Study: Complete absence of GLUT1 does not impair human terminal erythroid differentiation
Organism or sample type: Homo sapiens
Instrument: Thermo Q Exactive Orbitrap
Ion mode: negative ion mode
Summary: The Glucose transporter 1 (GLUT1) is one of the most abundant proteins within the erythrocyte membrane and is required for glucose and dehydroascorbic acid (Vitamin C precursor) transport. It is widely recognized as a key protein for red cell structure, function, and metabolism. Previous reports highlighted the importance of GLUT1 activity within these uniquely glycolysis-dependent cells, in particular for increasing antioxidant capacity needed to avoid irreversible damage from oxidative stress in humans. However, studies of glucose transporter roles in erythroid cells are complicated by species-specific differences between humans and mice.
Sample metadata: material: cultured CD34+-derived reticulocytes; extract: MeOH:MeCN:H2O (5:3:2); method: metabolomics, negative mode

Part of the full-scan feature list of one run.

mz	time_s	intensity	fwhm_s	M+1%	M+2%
76.9684	2	1.4e4	6	-	-
236.8869	2	1.3e3	4	-	-
641.1278	4	1.3e3	4	-	-
97.0279	4	1.3e3	8	-	-
91.0281	4	1.5e3	19	-	-
118.9254	5	7.2e3	3	-	-
138.0183	5	6.5e3	8	-	-
227.1647	6	1.5e3	4	-	-
99.0071	7	1.7e3	3	-	-
314.9686	7	1.6e3	27	-	-
256.9124	7	1.3e3	9	-	-
153.0909	7	1.2e3	5	-	-
300.9529	8	1.4e3	4	-	-
136.8975	9	1.7e3	9	-	-
281.2484	9	1.5e3	9	-	-
140.9843	9	1.5e3	7	-	-
241.1805	10	1.8e3	20	-	-
310.8776	10	1.5e3	7	-	-
176.9486	10	1.5e3	15	-	-
189.0296	10	1.3e3	14	-	-
111.0185	10	5.4e3	16	-	-
72.0075	10	3.6e3	13	-	-
96.0075	10	2.4e3	4	-	-
212.8488	10	1.9e3	9	-	-
163.0389	10	1.9e3	25	-	-
151.8885	10	1.8e3	6	-	-
156.9897	10	1.5e3	4	-	-
149.0596	10	1.4e3	6	-	-
100.9841	11	7.0e3	29	-	-
99.0071	11	2.5e3	6	-	-
173.9565	11	1.9e3	18	-	-
188.0095	11	1.5e3	12	-	-
170.0448	11	1.5e3	7	-	-
191.1068	11	1.4e3	9	-	-
125.0958	11	1.4e3	6	-	-
138.9862	11	1.6e3	20	-	-
326.9084	11	1.6e3	5	-	-
225.1854	11	1.5e3	5	-	-
200.9444	11	1.3e3	9	-	-
90.0082	12	1.5e3	4	-	-
186.0632	12	1.4e3	20	-	-
126.0547	12	1.4e3	9	-	-
158.8919	12	6.8e3	5	-	-
134.0346	12	1.5e3	4	-	-
163.0025	12	1.5e3	4	-	-
208.0972	13	1.3e3	8	-	-
142.0190	13	1.3e3	8	-	-
190.8875	13	1.3e3	3	-	-
118.9254	13	5.4e3	5	-	-
194.9878	13	1.6e3	28	-	-
362.8913	13	1.5e3	7	-	-
178.8578	13	1.4e3	14	-	-
166.9827	13	1.4e3	10	-	-
100.9636	13	1.4e3	7	-	-
117.0543	14	3.8e3	23	-	-
463.1134	14	1.8e3	21	-	-
805.1042	14	1.4e3	4	-	-
99.0072	14	2.1e3	5	-	-
290.9240	14	1.6e3	17	-	-
200.8885	14	1.4e3	4	-	-
168.9719	14	1.3e3	17	-	-
238.8844	15	1.9e3	20	-	-
127.0750	15	1.7e3	25	-	-
123.0549	15	1.7e3	5	-	-
286.9161	15	1.5e3	13	-	-
508.1219	15	1.5e3	8	-	-
641.1263	15	1.3e3	13	-	-
655.1592	15	2.6e3	6	62	-
120.8953	15	2.2e3	16	-	-
240.0638	15	1.8e3	7	-	-
118.0396	15	1.7e3	9	-	-
144.0734	15	1.7e3	10	-	-
177.8590	15	1.7e3	9	-	-
144.9221	15	1.5e3	10	-	-
261.0255	15	1.4e3	10	-	-
140.9845	15	1.4e3	8	-	-
445.0844	15	1.3e3	12	-	-
274.8628	16	1.3e3	4	-	-
266.9414	16	1.5e3	14	-	-
193.0862	16	1.4e3	5	-	-
158.8919	17	6.1e3	18	-	-
671.0994	17	1.8e3	24	-	-
228.0297	17	1.7e3	13	-	-
96.9205	17	1.7e3	5	-	-
314.8856	17	1.6e3	3	-	-
196.9093	17	1.4e3	4	-	-
198.8653	17	1.3e3	13	-	-
158.9774	17	9.6e3	26	-	-
83.0486	17	1.7e3	12	-	-
174.9459	17	1.6e3	3	-	-
141.0696	17	1.6e3	13	-	-
194.9390	17	1.5e3	7	-	-
139.0023	17	1.3e3	7	-	-
125.0594	17	1.3e3	14	-	-
150.8883	18	1.4e4	2	-	-
91.0205	18	1.1e4	23	-	-
78.9574	18	5.3e3	8	-	-
152.8854	18	4.1e3	4	-	-
132.9221	18	3.5e3	14	-	-
173.9939	18	2.6e3	7	-	-
